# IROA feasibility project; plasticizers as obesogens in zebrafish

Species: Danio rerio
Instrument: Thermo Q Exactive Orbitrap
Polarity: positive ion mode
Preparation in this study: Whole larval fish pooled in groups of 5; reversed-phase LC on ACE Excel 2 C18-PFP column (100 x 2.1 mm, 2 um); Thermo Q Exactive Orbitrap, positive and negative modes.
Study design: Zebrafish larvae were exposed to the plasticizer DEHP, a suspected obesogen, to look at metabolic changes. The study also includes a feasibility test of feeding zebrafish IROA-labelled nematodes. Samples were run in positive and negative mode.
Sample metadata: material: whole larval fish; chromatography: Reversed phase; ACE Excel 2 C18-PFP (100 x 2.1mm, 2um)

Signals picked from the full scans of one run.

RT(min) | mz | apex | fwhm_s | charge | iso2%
0.80 | 156.042 | 6.8e5 | 4 | 1 | 7
0.80 | 159.051 | 3.2e5 | 2 | 1 | -
0.81 | 221.186 | 8.4e5 | 1 | 1 | -
0.82 | 177.087 | 3.5e5 | 3 | 1 | -
0.82 | 104.107 | 2.9e7 | 3 | 1 | -
0.84 | 116.070 | 1.3e7 | 2 | 1 | -
0.84 | 272.066 | 8.3e5 | 3 | 2 | -
0.86 | 365.106 | 3.4e5 | 2 | 1 | -
0.89 | 157.077 | 4.1e5 | 3 | 1 | -
0.89 | 132.077 | 3.3e7 | 2 | 1 | -
0.89 | 135.095 | 1.8e7 | 2 | 1 | -
0.89 | 133.074 | 3.8e5 | 2 | 1 | -
0.89 | 79.018 | 2.1e6 | 25 | - | -
0.89 | 154.059 | 8.2e5 | 3 | 1 | -
0.92 | 114.066 | 7.9e5 | 3 | 1 | -
0.94 | 155.054 | 1.0e6 | 2 | 1 | -
0.94 | 162.112 | 8.5e5 | 3 | 1 | -
1.01 | 203.150 | 6.6e5 | 3 | 1 | -
1.08 | 198.087 | 6.5e6 | 3 | 1 | 1
1.09 | 205.070 | 2.9e6 | 3 | 1 | 1
1.09 | 227.052 | 5.4e5 | 2 | 1 | -
1.09 | 187.060 | 3.6e5 | 3 | 1 | -
1.09 | 151.531 | 5.9e5 | 3 | 2 | -
1.11 | 118.086 | 1.3e7 | 3 | 1 | -
1.11 | 72.081 | 6.6e5 | 2 | 1 | -
1.16 | 157.035 | 1.8e6 | 3 | 1 | 9
1.16 | 179.017 | 4.9e5 | 3 | 1 | 9
1.16 | 80.024 | 4.8e5 | 3 | 1 | -
1.16 | 79.021 | 2.3e7 | 3 | 1 | 5
1.16 | 101.003 | 6.0e6 | 3 | 1 | 5
1.16 | 109.020 | 5.3e5 | 3 | - | -
1.16 | 97.512 | 3.7e5 | 3 | - | -
1.20 | 115.028 | 8.0e5 | 2 | - | -
1.20 | 103.520 | 6.7e5 | 2 | - | -
1.20 | 174.991 | 4.2e5 | 2 | 1 | -
1.20 | 187.108 | 3.5e5 | 2 | 1 | -
1.29 | 162.998 | 3.1e5 | 79 | - | -
1.30 | 227.086 | 3.1e5 | 3 | 1 | -
1.41 | 176.055 | 5.7e5 | 3 | 1 | -
1.44 | 129.052 | 4.9e5 | 3 | 1 | -
1.45 | 152.056 | 1.2e7 | 3 | 1 | -
1.45 | 174.039 | 1.8e6 | 5 | 1 | -
1.45 | 325.088 | 3.1e5 | 3 | 1 | -
1.57 | 123.055 | 5.4e5 | 3 | 1 | -
1.61 | 83.022 | 3.5e5 | 37 | - | -
1.63 | 97.028 | 5.7e5 | 3 | 1 | -
1.75 | 130.050 | 1.3e6 | 3 | 1 | 1
1.77 | 169.036 | 1.3e6 | 3 | 1 | -
1.84 | 134.035 | 6.6e6 | 3 | - | -
1.84 | 221.036 | 5.6e6 | 3 | 1 | 2
1.84 | 216.081 | 5.0e6 | 3 | 1 | 2
1.84 | 148.523 | 3.4e6 | 4 | 1 | 3
1.84 | 152.046 | 3.1e6 | 3 | - | -
1.84 | 157.528 | 2.6e6 | 3 | 1 | 2
1.84 | 181.043 | 2.3e6 | 3 | - | -
1.84 | 218.028 | 1.4e6 | 3 | 1 | 11
1.84 | 199.054 | 1.3e6 | 3 | - | -
1.84 | 163.033 | 1.1e6 | 3 | - | -
1.84 | 145.023 | 1.0e6 | 3 | - | -
1.84 | 160.031 | 7.5e5 | 4 | 1 | 4
1.84 | 83.061 | 5.5e5 | 4 | 1 | -
1.84 | 139.517 | 4.8e5 | 4 | - | -
1.84 | 125.018 | 4.4e5 | 4 | - | -
1.97 | 137.046 | 6.8e6 | 3 | 1 | -
1.97 | 159.028 | 2.2e6 | 5 | 1 | -
1.98 | 152.071 | 5.4e5 | 4 | - | -
2.02 | 116.053 | 5.1e5 | 5 | - | -
2.21 | 132.102 | 8.1e6 | 4 | 1 | -
2.21 | 86.096 | 6.0e5 | 4 | 1 | -
2.23 | 105.037 | 9.8e5 | 3 | - | -
2.23 | 119.524 | 3.4e5 | 3 | - | -
2.42 | 153.040 | 6.2e5 | 4 | 1 | -
2.49 | 96.159 | 8.5e5 | 4 | 1 | -
2.49 | 142.164 | 1.6e7 | 4 | 1 | 1
2.49 | 141.158 | 2.0e6 | 4 | - | -
2.52 | 141.958 | 2.3e6 | 316 | - | -
2.53 | 132.102 | 1.3e7 | 4 | 1 | -
2.53 | 138.122 | 3.5e7 | 4 | 1 | -
2.53 | 91.113 | 2.5e6 | 4 | - | -
2.53 | 86.096 | 8.3e5 | 4 | 1 | -
2.54 | 137.119 | 9.1e5 | 4 | - | -
2.75 | 113.034 | 3.1e5 | 4 | 1 | 5
2.89 | 139.050 | 6.4e5 | 5 | 1 | -
3.08 | 116.107 | 1.2e6 | 6 | - | -
3.39 | 188.101 | 1.0e7 | 5 | 1 | -
3.39 | 182.081 | 3.7e6 | 5 | 1 | -
3.39 | 171.075 | 8.8e5 | 4 | 1 | 1
3.39 | 165.054 | 4.1e5 | 4 | 1 | -
3.39 | 142.095 | 5.4e5 | 5 | 1 | -
3.56 | 180.051 | 7.1e5 | 5 | - | -
4.39 | 139.982 | 8.7e5 | 316 | - | -
4.74 | 83.022 | 4.5e5 | 198 | - | -
4.81 | 102.970 | 6.2e5 | 218 | - | -
4.96 | 84.960 | 9.9e5 | 229 | - | -
4.98 | 159.969 | 1.5e6 | 315 | - | -
5.29 | 148.976 | 3.1e5 | 347 | - | -
5.30 | 254.087 | 3.5e5 | 7 | 1 | -
5.63 | 152.071 | 4.6e5 | 7 | 1 | -
5.73 | 182.985 | 1.4e6 | 336 | - | -
5.79 | 156.042 | 3.1e5 | 331 | - | -
6.09 | 137.045 | 5.3e6 | 3 | 1 | -
6.10 | 269.087 | 2.1e6 | 3 | 1 | 1
6.10 | 291.069 | 8.4e5 | 3 | 1 | -
6.23 | 284.098 | 1.2e6 | 2 | 1 | 2
6.23 | 152.056 | 5.3e5 | 2 | 1 | -
6.26 | 113.963 | 3.5e5 | 112 | 1 | -
6.27 | 162.998 | 5.5e5 | 118 | - | -
6.27 | 90.055 | 5.0e5 | 55 | - | -
6.28 | 172.106 | 3.8e7 | 3 | 1 | -
6.28 | 166.086 | 1.5e7 | 3 | 1 | 1
6.28 | 126.101 | 5.4e6 | 3 | 1 | -
6.28 | 83.060 | 1.7e6 | 3 | 1 | -
6.28 | 171.103 | 1.6e6 | 3 | - | -
6.28 | 120.081 | 2.2e6 | 3 | 1 | -
6.29 | 156.138 | 5.1e5 | 3 | 1 | -
6.29 | 102.128 | 6.1e5 | 10 | - | -
6.32 | 70.013 | 8.7e5 | 50 | - | -
6.36 | 137.045 | 7.8e5 | 2 | 1 | -
6.41 | 152.056 | 4.1e5 | 2 | 1 | -
6.48 | 157.083 | 5.6e5 | 4 | 1 | -
6.58 | 98.512 | 2.0e6 | 235 | - | -
6.59 | 70.013 | 9.3e5 | 16 | - | -
6.62 | 139.073 | 1.3e6 | 3 | 1 | -
6.62 | 119.049 | 6.4e5 | 2 | - | -
6.62 | 99.080 | 5.7e5 | 3 | 1 | -
6.62 | 107.541 | 4.3e5 | 2 | - | -
6.62 | 116.546 | 3.6e5 | 3 | - | -
6.62 | 128.054 | 3.4e5 | 2 | - | -
6.63 | 127.050 | 5.7e5 | 2 | - | -
6.65 | 217.104 | 1.4e6 | 2 | 1 | 1
6.65 | 194.118 | 1.1e6 | 12 | - | -
6.65 | 195.122 | 1.0e6 | 2 | 1 | 1
6.71 | 244.129 | 1.3e6 | 2 | 1 | -
6.71 | 236.110 | 5.7e5 | 2 | 1 | 2
6.77 | 244.129 | 1.6e6 | 2 | 1 | 1
6.77 | 236.110 | 7.6e5 | 2 | 1 | -
6.82 | 135.102 | 9.6e5 | 2 | 1 | -
6.82 | 157.083 | 9.2e5 | 2 | 1 | -
6.82 | 145.035 | 3.6e5 | 161 | - | -
6.86 | 138.091 | 6.9e5 | 2 | 1 | -
6.90 | 122.096 | 6.1e5 | 4 | 1 | -
6.90 | 111.044 | 3.7e5 | 3 | 1 | -
6.95 | 238.092 | 7.5e5 | 2 | 1 | -
7.00 | 236.077 | 5.9e5 | 2 | 1 | -
7.06 | 178.123 | 3.5e5 | 6 | - | -
7.07 | 239.148 | 4.8e5 | 2 | 1 | -
7.07 | 261.130 | 4.0e5 | 2 | 1 | -
7.08 | 136.073 | 4.5e5 | 3 | 1 | -
7.08 | 114.091 | 3.2e6 | 2 | 1 | -
7.09 | 113.060 | 4.7e5 | 2 | 1 | -
7.16 | 70.013 | 1.0e6 | 50 | - | -
7.33 | 300.201 | 4.1e5 | 2 | 1 | -
7.37 | 144.982 | 4.3e5 | 19 | 1 | 45
7.38 | 150.127 | 1.6e6 | 3 | 1 | -
7.39 | 192.138 | 4.0e5 | 3 | 1 | -
7.39 | 296.097 | 5.6e6 | 2 | 1 | 2
7.39 | 188.039 | 3.3e6 | 2 | 2 | -
7.39 | 278.089 | 2.2e6 | 2 | 1 | 1
7.39 | 236.077 | 2.0e6 | 2 | 1 | 1
7.39 | 318.079 | 1.9e6 | 2 | 1 | 2
7.39 | 83.061 | 9.6e5 | 2 | 1 | -
7.39 | 176.531 | 6.4e5 | 2 | 2 | -
7.39 | 197.045 | 6.0e5 | 2 | 2 | -
7.39 | 185.537 | 4.5e5 | 2 | 2 | -
7.39 | 315.071 | 3.1e5 | 2 | 2 | -
7.39 | 208.553 | 3.1e5 | 2 | 2 | -
7.43 | 99.513 | 3.6e5 | 96 | - | -
7.45 | 113.096 | 1.0e6 | 2 | 1 | -
7.50 | 70.012 | 1.1e6 | 14 | - | -
7.50 | 122.547 | 6.5e5 | 1 | - | -
7.54 | 82.537 | 6.6e5 | 252 | - | -
7.54 | 344.226 | 4.1e5 | 2 | 1 | 3
7.59 | 149.117 | 9.1e5 | 10 | - | -
7.60 | 171.099 | 1.5e6 | 9 | 1 | -
7.61 | 169.086 | 3.4e5 | 2 | 1 | -
7.65 | 84.064 | 3.1e5 | 3 | - | -
7.65 | 208.116 | 1.1e8 | 2 | 1 | 1
7.65 | 191.089 | 3.0e7 | 2 | 1 | -
7.65 | 207.109 | 3.4e6 | 2 | - | -
7.65 | 230.097 | 3.2e6 | 2 | 1 | -
7.65 | 111.039 | 2.8e6 | 4 | - | -
7.65 | 167.012 | 1.7e6 | 295 | 1 | -
7.65 | 190.083 | 8.9e5 | 2 | - | -
7.65 | 214.127 | 8.5e5 | 2 | - | -
7.65 | 162.110 | 8.1e5 | 2 | 1 | -
7.65 | 147.066 | 4.8e5 | 2 | - | -
7.65 | 125.083 | 4.7e5 | 2 | - | -
7.65 | 300.086 | 3.4e5 | 3 | - | -
7.65 | 134.093 | 3.3e5 | 2 | - | -
7.65 | 111.541 | 3.1e5 | 3 | - | -
7.66 | 216.133 | 2.2e8 | 2 | 1 | -
7.66 | 199.108 | 5.3e7 | 2 | 1 | -
7.66 | 215.130 | 2.0e7 | 2 | - | -
7.66 | 238.115 | 6.3e6 | 2 | - | -
7.66 | 205.097 | 5.8e6 | 2 | 1 | -
7.66 | 83.061 | 5.2e6 | 3 | - | -
7.66 | 198.104 | 5.0e6 | 2 | - | -
7.66 | 118.086 | 2.2e6 | 3 | 1 | -
7.66 | 188.070 | 1.7e6 | 2 | 1 | -
7.66 | 217.130 | 1.5e6 | 2 | - | -
7.66 | 139.095 | 1.4e6 | 2 | - | -
7.66 | 431.259 | 1.3e6 | 1 | - | -
7.66 | 169.125 | 1.3e6 | 2 | - | -
7.66 | 423.243 | 1.2e6 | 2 | 1 | -
7.66 | 155.090 | 9.1e5 | 2 | - | -
7.66 | 237.113 | 6.3e5 | 2 | - | -
7.66 | 126.092 | 6.2e5 | 2 | - | -
7.66 | 132.077 | 6.0e5 | 2 | 1 | -
7.66 | 154.114 | 4.3e5 | 2 | - | -
7.66 | 220.115 | 8.5e5 | 2 | 1 | -
7.66 | 141.111 | 7.9e5 | 2 | - | -
7.66 | 228.133 | 1.8e6 | 2 | - | -
7.66 | 254.089 | 5.8e5 | 2 | - | -
7.66 | 170.109 | 4.9e5 | 2 | - | -
7.67 | 157.063 | 3.9e5 | 2 | - | -
7.67 | 130.966 | 3.8e5 | 195 | - | -
7.67 | 100.033 | 5.6e5 | 5 | - | -
7.68 | 99.531 | 8.1e6 | 5 | 1 | 3
7.68 | 132.475 | 6.4e5 | 88 | - | -
7.69 | 198.209 | 7.2e5 | 82 | - | -
7.72 | 388.252 | 3.1e5 | 2 | 1 | 4
7.79 | 115.075 | 5.9e5 | 2 | 1 | -
7.82 | 258.143 | 4.3e5 | 2 | - | -
7.86 | 158.096 | 3.7e5 | 3 | 1 | -
7.86 | 138.091 | 1.2e6 | 3 | 1 | -
7.87 | 130.159 | 1.2e6 | 3 | 1 | -
7.88 | 209.078 | 4.1e5 | 2 | 1 | -
7.88 | 169.086 | 3.2e5 | 2 | 1 | -
7.90 | 83.061 | 1.5e6 | 2 | 1 | -
7.90 | 198.106 | 3.0e7 | 2 | 1 | 1
7.90 | 180.070 | 9.3e5 | 2 | 2 | -
7.90 | 168.562 | 9.0e5 | 2 | 2 | -
7.94 | 228.133 | 3.7e5 | 2 | - | -
7.97 | 216.138 | 5.0e5 | 2 | 1 | -
7.97 | 92.522 | 4.5e5 | 111 | - | -
8.03 | 155.118 | 1.0e6 | 2 | 1 | -
8.12 | 220.116 | 1.7e7 | 2 | 1 | 1
8.12 | 146.093 | 1.3e6 | 2 | 1 | -
8.12 | 219.110 | 5.4e5 | 2 | - | -
8.12 | 329.157 | 3.3e5 | 2 | 1 | -
8.13 | 228.133 | 3.5e7 | 2 | - | -
8.13 | 227.130 | 3.1e6 | 2 | - | -
8.13 | 153.111 | 2.8e6 | 2 | 1 | -
8.13 | 83.061 | 2.7e6 | 2 | 1 | -
8.13 | 111.039 | 2.6e6 | 3 | - | -
8.13 | 79.018 | 1.1e6 | 39 | - | -
8.13 | 140.068 | 1.0e6 | 18 | - | -
8.13 | 217.097 | 7.2e5 | 2 | 1 | -
8.13 | 181.125 | 5.9e5 | 2 | - | -
8.13 | 179.109 | 4.4e5 | 2 | - | -
8.13 | 229.140 | 4.1e5 | 2 | - | -
8.13 | 183.141 | 3.2e5 | 2 | - | -
8.16 | 70.013 | 1.1e6 | 68 | - | -
8.35 | 271.115 | 5.9e5 | 2 | 1 | -
8.39 | 92.522 | 4.4e5 | 113 | - | -
8.39 | 91.027 | 1.1e6 | 247 | - | -
8.39 | 90.526 | 1.7e7 | 313 | - | -
8.41 | 295.114 | 3.9e5 | 3 | 1 | -
8.43 | 271.115 | 6.0e5 | 3 | 1 | -
8.46 | 109.101 | 3.7e6 | 2 | 1 | -
8.46 | 127.111 | 1.3e6 | 2 | 1 | -
8.46 | 133.064 | 4.2e5 | 2 | - | -
8.46 | 179.109 | 3.8e5 | 2 | - | -
8.46 | 145.122 | 3.4e5 | 2 | 1 | -
8.50 | 171.992 | 4.8e5 | 223 | - | -
8.50 | 116.018 | 4.1e5 | 2 | - | -
8.50 | 150.023 | 3.5e5 | 2 | 2 | -
8.51 | 134.045 | 3.9e7 | 2 | 1 | 1
8.51 | 178.035 | 5.8e6 | 2 | 1 | 1
8.51 | 256.079 | 4.5e6 | 2 | 1 | 2
8.51 | 138.013 | 4.0e6 | 2 | - | -
8.51 | 149.521 | 3.6e6 | 2 | 1 | 3
8.51 | 116.034 | 2.5e6 | 2 | 1 | -
8.51 | 132.029 | 1.9e6 | 2 | 1 | -
8.51 | 88.039 | 1.6e6 | 2 | 1 | -
8.51 | 160.024 | 1.4e6 | 2 | 1 | -
8.51 | 129.007 | 1.1e6 | 2 | - | -
8.51 | 197.007 | 1.0e6 | 2 | 1 | 2
8.51 | 213.018 | 5.2e5 | 2 | 1 | -
8.51 | 74.023 | 5.1e5 | 2 | - | -
8.51 | 127.526 | 5.0e5 | 3 | - | -
8.51 | 200.016 | 3.8e5 | 2 | 1 | 5
8.51 | 175.013 | 3.5e5 | 2 | - | -
8.51 | 313.070 | 3.2e5 | 3 | 1 | -
8.51 | 83.061 | 2.1e6 | 2 | 1 | -
8.52 | 88.023 | 4.1e5 | 63 | - | -
8.53 | 283.115 | 4.1e5 | 3 | 1 | -
8.57 | 157.085 | 4.2e5 | 3 | 1 | -
8.57 | 148.052 | 3.1e5 | 2 | - | -
8.61 | 110.020 | 1.5e6 | 282 | - | -
8.61 | 81.521 | 3.4e6 | 74 | - | -
8.66 | 271.115 | 4.9e5 | 2 | 1 | -
8.66 | 167.055 | 3.4e5 | 6 | - | -
8.66 | 149.045 | 5.3e5 | 5 | - | -
8.69 | 329.157 | 3.7e5 | 2 | 1 | -
8.71 | 167.083 | 7.7e6 | 2 | 1 | -
8.71 | 189.065 | 1.1e6 | 2 | - | -
8.71 | 111.020 | 1.1e6 | 89 | - | -
8.71 | 139.052 | 5.1e5 | 2 | - | -
8.74 | 212.118 | 4.3e5 | 2 | 1 | -
8.77 | 79.018 | 8.2e5 | 13 | - | -
8.78 | 83.061 | 1.2e6 | 7 | - | -
8.79 | 163.132 | 9.6e6 | 3 | 1 | 1
8.79 | 185.115 | 8.0e6 | 3 | 1 | 1
8.79 | 107.070 | 1.2e6 | 3 | 1 | -
8.79 | 180.159 | 1.0e6 | 3 | 1 | -
8.79 | 89.060 | 3.7e5 | 3 | 1 | -
8.79 | 208.190 | 3.2e5 | 3 | 1 | -
8.83 | 329.157 | 4.0e5 | 3 | 1 | -
8.93 | 239.088 | 7.5e5 | 3 | 1 | -
8.93 | 271.115 | 5.0e5 | 3 | 1 | -
8.93 | 217.107 | 3.9e5 | 3 | 1 | -
9.00 | 81.521 | 3.3e6 | 10 | - | -
9.00 | 70.013 | 1.0e6 | 11 | - | -
9.04 | 207.158 | 3.3e5 | 2 | 1 | -
9.05 | 329.157 | 3.5e5 | 3 | 1 | -
9.16 | 81.521 | 3.4e6 | 8 | - | -
9.16 | 329.156 | 3.4e5 | 3 | 1 | -
9.17 | 70.013 | 9.9e5 | 3 | - | -
9.24 | 171.101 | 9.5e5 | 2 | 1 | -
9.24 | 155.059 | 6.6e5 | 2 | 2 | -
9.24 | 189.112 | 5.5e5 | 2 | 1 | -
9.25 | 81.521 | 3.5e6 | 3 | - | -
9.31 | 81.521 | 3.2e6 | 2 | - | -
9.34 | 81.521 | 3.0e6 | 3 | - | -
9.34 | 183.077 | 6.4e5 | 2 | 1 | 2
9.36 | 101.060 | 1.7e6 | 3 | 1 | -
9.37 | 191.127 | 3.8e6 | 3 | 1 | 3
9.37 | 213.110 | 3.4e6 | 3 | 1 | 1
9.37 | 171.149 | 1.0e6 | 3 | 1 | -
9.37 | 208.153 | 7.7e5 | 3 | 1 | -
9.37 | 131.106 | 6.3e5 | 4 | 1 | -
9.41 | 81.521 | 3.1e6 | 3 | - | -
9.46 | 81.521 | 3.3e6 | 4 | - | -
9.61 | 218.211 | 9.5e5 | 2 | 1 | -
9.66 | 81.521 | 3.3e6 | 2 | - | -
9.71 | 81.521 | 3.2e6 | 3 | - | -
9.76 | 81.521 | 3.2e6 | 2 | - | -
9.78 | 233.078 | 6.3e5 | 2 | 1 | -
9.79 | 112.018 | 3.1e5 | 405 | - | -
9.81 | 81.521 | 3.2e6 | 1 | - | -
9.93 | 81.521 | 3.5e6 | 10 | - | -
10.01 | 304.115 | 6.3e6 | 2 | 1 | 2
10.01 | 83.061 | 5.4e6 | 3 | 1 | -
10.01 | 162.031 | 3.8e6 | 2 | 2 | -
10.01 | 153.026 | 3.7e6 | 3 | 2 | -
10.01 | 79.018 | 8.0e5 | 93 | - | -
10.01 | 119.049 | 7.4e5 | 2 | 1 | -
10.01 | 140.036 | 5.7e5 | 3 | - | -
10.01 | 182.081 | 1.0e8 | 2 | 1 | 1
10.01 | 165.054 | 1.0e7 | 2 | 1 | 1
10.01 | 136.075 | 7.4e6 | 2 | 1 | -
10.01 | 226.070 | 6.5e6 | 2 | 1 | 1
10.01 | 180.065 | 4.0e6 | 2 | 1 | 15
10.01 | 147.044 | 6.2e5 | 2 | 1 | 23
10.02 | 173.539 | 4.0e6 | 3 | 2 | -
10.02 | 123.044 | 1.4e6 | 2 | 1 | -
10.02 | 151.544 | 1.1e6 | 3 | 2 | -
10.02 | 245.045 | 1.0e6 | 2 | 2 | -
10.02 | 223.049 | 7.5e5 | 2 | 2 | -
10.02 | 607.224 | 3.2e5 | 2 | 1 | -
10.02 | 111.039 | 3.3e6 | 4 | - | -
10.02 | 111.541 | 3.2e5 | 4 | - | -
10.07 | 104.030 | 4.6e5 | 210 | - | -
10.07 | 94.045 | 6.9e5 | 226 | - | -
10.08 | 82.537 | 4.5e5 | 84 | - | -
10.08 | 81.521 | 3.2e6 | 2 | - | -
10.10 | 102.034 | 1.6e7 | 210 | - | -
10.10 | 81.521 | 3.2e6 | 1 | - | -
10.10 | 92.522 | 3.8e5 | 82 | - | -
10.13 | 102.535 | 1.5e6 | 222 | - | -
10.19 | 213.146 | 3.6e5 | 2 | 1 | -
10.24 | 122.547 | 1.2e6 | 83 | - | -
10.30 | 81.521 | 3.2e6 | 3 | - | -
10.32 | 70.013 | 7.9e5 | 29 | - | -
10.34 | 81.521 | 3.0e6 | 2 | - | -
10.39 | 81.521 | 3.1e6 | 7 | - | -
10.54 | 81.521 | 2.9e6 | 5 | - | -
10.58 | 244.190 | 2.2e6 | 2 | 1 | 1
10.58 | 226.180 | 9.9e5 | 2 | 1 | 1
10.58 | 266.172 | 4.7e5 | 2 | 1 | -
10.60 | 427.265 | 4.5e5 | 2 | 1 | 4
10.61 | 81.521 | 3.1e6 | 7 | - | -
10.64 | 227.164 | 6.3e5 | 2 | 1 | -
10.70 | 167.070 | 8.8e5 | 2 | 1 | -
10.72 | 81.521 | 2.7e6 | 13 | - | -
10.79 | 70.013 | 6.7e5 | 40 | - | -
10.88 | 124.052 | 3.8e5 | 2 | - | -
10.88 | 130.086 | 2.6e7 | 2 | 1 | -
10.88 | 132.102 | 1.4e7 | 2 | 1 | -
10.88 | 176.092 | 6.9e6 | 2 | 1 | 1
10.88 | 126.555 | 1.6e6 | 2 | - | -
10.88 | 158.081 | 1.2e6 | 2 | 1 | 2
10.88 | 112.076 | 1.1e6 | 2 | 1 | -
10.88 | 254.135 | 9.5e5 | 2 | 1 | -
10.88 | 147.068 | 8.3e5 | 3 | - | -
10.88 | 86.096 | 8.2e5 | 2 | 1 | -
10.89 | 83.061 | 2.5e6 | 3 | 1 | -
10.89 | 135.560 | 1.7e6 | 3 | - | -
10.91 | 79.018 | 3.7e5 | 17 | - | -
